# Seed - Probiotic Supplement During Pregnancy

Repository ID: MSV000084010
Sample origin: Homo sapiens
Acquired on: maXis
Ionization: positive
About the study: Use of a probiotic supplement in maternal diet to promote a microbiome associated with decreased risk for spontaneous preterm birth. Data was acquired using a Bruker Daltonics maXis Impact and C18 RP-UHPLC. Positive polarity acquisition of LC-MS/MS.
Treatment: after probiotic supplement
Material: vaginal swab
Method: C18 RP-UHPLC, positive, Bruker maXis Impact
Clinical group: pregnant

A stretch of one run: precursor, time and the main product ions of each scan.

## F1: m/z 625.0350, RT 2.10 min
strong (>30%): 622.029
medium (5-30%): 540.006 623.032
weak (<5%): 393.970 455.989 475.994 477.989 541.009 558.018

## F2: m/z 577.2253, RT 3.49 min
strong (>30%): 577.227
medium (5-30%): 129.104 337.105 365.135
weak (<5%): 338.112 443.233

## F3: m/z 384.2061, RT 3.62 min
strong (>30%): 384.205
medium (5-30%): 383.207

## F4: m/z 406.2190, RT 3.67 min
strong (>30%): 406.217
weak (<5%): 161.064

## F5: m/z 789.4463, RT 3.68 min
strong (>30%): 789.445
weak (<5%): 622.024

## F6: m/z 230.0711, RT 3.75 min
strong (>30%): 105.035 160.992 179.003
medium (5-30%): 77.040 100.992 117.003 145.019 147.984 149.061 161.995 165.995 197.013 215.023
weak (<5%): 106.039 119.004 150.063 163.028 179.975 180.005

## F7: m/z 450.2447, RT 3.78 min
strong (>30%): 450.244
weak (<5%): 70.067 160.993 177.111 233.076 447.236

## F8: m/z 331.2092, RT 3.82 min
strong (>30%): 331.211
medium (5-30%): 84.961 105.033 149.061 165.091 301.090 329.195

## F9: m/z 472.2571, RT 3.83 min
strong (>30%): 472.257
medium (5-30%): 233.078 469.249
weak (<5%): 166.094 261.109 267.159 469.757

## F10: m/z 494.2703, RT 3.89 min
strong (>30%): 494.271
medium (5-30%): 89.060
weak (<5%): 333.062 491.263

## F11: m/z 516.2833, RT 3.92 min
strong (>30%): 516.282
weak (<5%): 144.079 333.062 513.277

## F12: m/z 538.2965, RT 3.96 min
strong (>30%): 538.296
weak (<5%): 89.062 133.087 337.106 481.250 535.280 535.803

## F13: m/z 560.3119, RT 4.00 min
strong (>30%): 560.309
weak (<5%): 89.063 133.085 144.085 237.114 337.107 338.101 557.322 557.804 558.302

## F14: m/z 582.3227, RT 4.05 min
strong (>30%): 582.323
weak (<5%): 558.016 579.318

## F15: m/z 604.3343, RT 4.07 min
strong (>30%): 604.336
weak (<5%): 89.063 129.102 144.077 311.156 337.109 601.324

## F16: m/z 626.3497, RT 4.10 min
strong (>30%): 623.032 626.349
medium (5-30%): 541.011 624.034
weak (<5%): 393.974 456.986 476.997 477.995 478.996 540.008 542.011 559.018 622.027 623.334

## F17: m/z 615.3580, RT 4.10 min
strong (>30%): 89.060 133.088 177.114 558.024
medium (5-30%): 144.078 166.092 221.139 540.007 612.347

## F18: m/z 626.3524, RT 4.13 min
strong (>30%): 623.031
medium (5-30%): 541.006 622.029 624.033 626.347
weak (<5%): 133.087 393.972 415.973 456.991 477.000 477.995 478.994 540.005 542.014 559.023

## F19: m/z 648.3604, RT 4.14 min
strong (>30%): 648.362
medium (5-30%): 337.108
weak (<5%): 135.003 166.091 645.029 645.352

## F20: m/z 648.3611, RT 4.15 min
strong (>30%): 337.106 648.361
medium (5-30%): 133.086
weak (<5%): 177.113

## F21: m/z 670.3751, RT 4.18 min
strong (>30%): 670.375
medium (5-30%): 135.004 159.092 477.988 622.027
weak (<5%): 136.079 273.933

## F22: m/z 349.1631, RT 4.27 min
strong (>30%): 182.127 333.207 349.160
medium (5-30%): 245.935

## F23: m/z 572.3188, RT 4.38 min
strong (>30%): 572.316
medium (5-30%): 166.089 365.136 570.310

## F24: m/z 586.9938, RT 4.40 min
strong (>30%): 586.992
medium (5-30%): 188.104 558.016 584.651 584.981

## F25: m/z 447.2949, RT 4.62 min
strong (>30%): 447.293
medium (5-30%): 160.992 179.003
weak (<5%): 197.013 219.037 261.112

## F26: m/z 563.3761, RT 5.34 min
strong (>30%): 563.375
medium (5-30%): 561.335

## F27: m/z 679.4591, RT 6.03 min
strong (>30%): 337.105 365.136 679.462
medium (5-30%): 149.062 338.107 365.198 366.143 677.394 677.885
weak (<5%): 123.042 368.132 405.022

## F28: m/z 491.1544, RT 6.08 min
strong (>30%): 105.035 149.061 334.097 475.108
medium (5-30%): 104.108 106.037 150.065 160.992 179.004 184.074 197.014 249.045 267.056 327.056 335.101 371.082 372.087 389.089 476.109
weak (<5%): 86.099 215.026 250.046 268.059 285.064 336.094 345.067 353.072 477.113

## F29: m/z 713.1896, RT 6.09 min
strong (>30%): 337.107 399.078
medium (5-30%): 149.060 338.111 361.233 371.081 389.047 400.081 407.062 417.090 418.087
weak (<5%): 160.991 249.045 267.054 389.088 401.079 417.020

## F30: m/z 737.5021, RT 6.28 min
strong (>30%): 737.501
weak (<5%): 644.025 734.307 735.310

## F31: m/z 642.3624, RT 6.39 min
strong (>30%): 339.290
medium (5-30%): 188.093 220.039 340.294
weak (<5%): 95.085 177.110 221.041 247.242 265.253 268.051 286.070 304.083 341.300 558.316 639.372 639.621

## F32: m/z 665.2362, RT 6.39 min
strong (>30%): 337.106 351.122
medium (5-30%): 290.044 326.069 338.107 352.126 459.246 650.634 661.639
weak (<5%): 151.111 339.290 353.127 357.143 661.878 663.409

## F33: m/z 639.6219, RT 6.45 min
strong (>30%): 188.094 339.291 558.323
medium (5-30%): 122.060 140.072 144.078 152.073 170.082 189.094 206.102 220.039 337.103 340.293 540.307 559.322 606.338 639.623

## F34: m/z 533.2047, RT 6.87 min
strong (>30%): 105.036 163.077 362.131 365.139 381.109 399.117 407.205 503.142 504.143
medium (5-30%): 80.055 89.061 120.967 121.067 133.085 134.090 149.061 160.991 179.006 184.073 247.213 277.094 301.111 367.287 400.108 451.214 452.237 521.149 531.369

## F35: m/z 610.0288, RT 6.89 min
strong (>30%): 610.026
medium (5-30%): 608.019 608.355
weak (<5%): 80.055 89.061 121.069 124.082 133.088 144.079 147.084 165.091 166.090 177.113 188.104 199.097 247.207 271.155 277.098 287.151 331.177 407.207 451.229 481.253 495.263 539.285 566.336 595.339

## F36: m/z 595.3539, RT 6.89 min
strong (>30%): 595.351
medium (5-30%): 593.346 593.681
weak (<5%): 89.061 102.069 121.066 124.081 133.088 144.078 147.083 166.093 177.115 199.097 247.206 271.155 363.182 407.210 451.232 495.261 551.319 566.658

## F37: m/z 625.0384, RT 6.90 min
strong (>30%): 622.033
medium (5-30%): 540.011 623.036 625.037
weak (<5%): 393.975 455.989 475.996 477.992 558.021

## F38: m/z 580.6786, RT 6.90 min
strong (>30%): 580.676
medium (5-30%): 578.670 579.004
weak (<5%): 89.062 102.071 121.066 124.083 133.087 144.077 166.093 177.115 247.208 271.156 291.234 363.180 407.209 451.234 463.256 495.262 507.281 536.650 539.293 551.976 569.317 578.366 578.869

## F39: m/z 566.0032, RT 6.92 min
strong (>30%): 566.001
medium (5-30%): 563.996 564.330
weak (<5%): 89.061 121.067 133.088 144.079 147.082 165.094 177.114 189.045 199.098 233.072 247.209 271.153 291.234 331.175 363.183 375.206 407.210 451.234 463.255 495.259 507.285 539.289 551.306 563.409

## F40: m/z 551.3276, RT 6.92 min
strong (>30%): 551.326
medium (5-30%): 549.322 549.653
weak (<5%): 89.062 102.071 121.068 124.084 133.088 144.079 147.084 166.092 177.114 247.210 277.100 287.148 291.236 363.181 407.208 408.212 451.235 452.235 463.258 495.258 539.287

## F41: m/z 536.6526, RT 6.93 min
strong (>30%): 536.650
medium (5-30%): 534.645 534.978
weak (<5%): 89.062 121.066 124.083 133.089 144.080 147.082 177.115 233.071 247.206 271.152 287.152 291.235 331.179 363.186 375.204 407.211 419.230 451.232 495.265 507.280 529.291 534.343 534.844

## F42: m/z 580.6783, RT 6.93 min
strong (>30%): 580.676
medium (5-30%): 578.672 579.006
weak (<5%): 89.061 102.068 121.067 133.086 144.078 177.114 233.073 247.207 254.146 271.153 287.150 291.236 407.209 451.236 495.263 536.644 536.981 537.320 537.654 539.296 551.316 551.988 573.326 578.370 578.877

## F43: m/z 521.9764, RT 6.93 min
strong (>30%): 521.974
medium (5-30%): 121.067 133.089 519.969 520.303
weak (<5%): 89.062 111.045 147.084 177.115 184.076 189.046 233.074 247.210 277.100 287.155 331.174 375.201 407.206 419.230 451.233 463.258 493.271 495.260 507.283

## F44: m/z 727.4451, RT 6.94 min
strong (>30%): 727.442
weak (<5%): 89.062 102.070 121.068 124.084 133.089 177.116 247.210 291.236 724.433 724.935

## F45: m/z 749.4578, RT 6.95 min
strong (>30%): 749.455
weak (<5%): 89.062 121.068 133.088 177.115 247.209 291.238 746.446 746.947 747.451

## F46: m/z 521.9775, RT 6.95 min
strong (>30%): 521.977
medium (5-30%): 519.970 520.305
weak (<5%): 89.062 121.067 133.090 144.080 177.115 184.077 189.047 196.092 233.076 271.153 287.155 331.177 375.198 407.210 419.231 451.234 452.235 463.259 495.262 507.286 519.382

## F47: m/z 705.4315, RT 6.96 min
strong (>30%): 705.429
weak (<5%): 89.062 121.066 124.083 133.088 165.094 177.115 247.210 291.236 702.421 702.920 703.427

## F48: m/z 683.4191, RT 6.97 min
strong (>30%): 683.418
weak (<5%): 89.062 121.067 133.089 177.116 247.210 291.236 640.367 680.409 680.908

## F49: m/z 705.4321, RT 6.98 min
strong (>30%): 705.431
weak (<5%): 89.062 133.088 177.116 247.210 702.424 702.923

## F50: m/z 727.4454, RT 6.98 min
strong (>30%): 727.445
weak (<5%): 89.063 133.090 144.081 155.104 165.094 177.117 247.210 291.234 661.404 661.906 683.424 683.913 724.435 724.925

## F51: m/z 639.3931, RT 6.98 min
strong (>30%): 639.391
weak (<5%): 89.063 121.068 124.084 133.089 165.095 177.115 247.211 291.238 596.337 636.382 636.882 637.383
